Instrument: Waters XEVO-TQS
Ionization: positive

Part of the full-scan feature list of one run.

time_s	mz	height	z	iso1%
242	202.908	2.9e6	-	-
242	191.579	2.7e6	-	-
242	238.815	1.9e6	-	-
242	147.416	1.7e6	-	-
243	180.570	3.0e6	-	-
243	191.643	2.5e6	-	-
243	133.207	2.5e6	-	-
243	177.370	1.8e6	-	-
243	480.690	1.6e6	-	-
244	476.530	3.7e6	-	-
244	256.801	2.9e6	-	-
244	137.687	2.6e6	-	-
244	121.174	2.6e6	-	-
244	202.524	2.1e6	-	-
244	142.615	2.1e6	-	-
244	131.735	2.0e6	-	-
244	282.595	1.4e6	-	-
245	475.506	3.7e6	-	-
245	476.594	3.3e6	-	-
245	477.170	2.9e6	-	-
245	120.662	2.6e6	-	-
245	476.978	2.6e6	-	-
245	124.950	2.5e6	-	-
245	480.946	2.2e6	-	-
245	137.623	2.1e6	-	-
246	477.042	3.1e6	-	-
246	476.786	2.9e6	-	-
246	134.935	2.2e6	-	-
246	189.723	2.2e6	-	-
246	110.997	1.9e6	-	-
246	127.510	1.7e6	-	-
246	476.850	1.6e6	-	-
247	256.737	3.4e6	-	-
247	476.658	3.1e6	-	-
247	476.914	2.9e6	-	-
247	195.036	2.9e6	-	-
247	121.622	2.8e6	-	-
247	189.979	2.6e6	-	-
247	477.234	2.5e6	-	-
247	161.689	2.4e6	-	-
247	142.935	2.3e6	-	-
248	194.780	2.5e6	-	-
248	191.707	2.5e6	-	-
248	167.129	2.4e6	-	-
248	129.814	2.3e6	-	-
248	477.362	1.7e6	-	-
249	182.043	3.7e6	-	-
249	173.466	3.6e6	-	-
249	137.751	2.7e6	-	-
249	130.262	2.6e6	-	-
249	163.993	2.4e6	-	-
249	138.199	2.3e6	-	-
249	179.034	2.3e6	-	-
249	180.378	2.2e6	-	-
249	143.063	2.0e6	-	-
250	127.766	3.6e6	-	-
250	226.590	2.7e6	-	-
250	127.638	2.5e6	-	-
250	181.723	2.4e6	-	-
250	130.134	2.0e6	-	-
250	202.524	1.9e6	-	-
250	192.667	1.7e6	-	-
251	135.127	2.8e6	-	-
251	132.439	2.3e6	-	-
251	189.851	2.3e6	-	-
251	257.121	2.1e6	-	-
251	189.467	2.0e6	-	-
251	159.961	1.8e6	-	-
252	256.993	2.7e6	-	-
252	135.063	2.4e6	-	-
252	432.111	2.0e6	-	-
252	111.061	1.8e6	-	-
252	121.558	1.5e6	-	-
253	142.871	2.7e6	-	-
253	219.294	2.2e6	-	-
253	74.386	2.1e6	-	-
253	191.899	2.0e6	-	-
253	138.135	1.9e6	-	-
254	226.654	3.8e6	-	-
254	217.117	2.8e6	-	-
254	137.815	2.6e6	-	-
254	181.659	2.6e6	-	-
254	256.609	2.4e6	-	-
254	132.567	2.4e6	-	-
254	256.353	2.4e6	-	-
254	139.927	2.3e6	-	-
254	161.433	2.1e6	-	-
254	150.296	2.1e6	-	-
255	173.594	3.5e6	-	-
255	181.146	2.9e6	-	-
255	182.363	2.8e6	-	-
255	182.107	2.5e6	-	-
255	134.423	2.5e6	-	-
255	149.336	2.3e6	-	-
255	138.071	2.2e6	-	-
255	178.970	2.2e6	-	-
256	99.220	3.4e6	-	-
256	133.207	2.5e6	-	-
256	226.526	2.5e6	-	-
256	139.671	2.5e6	-	-
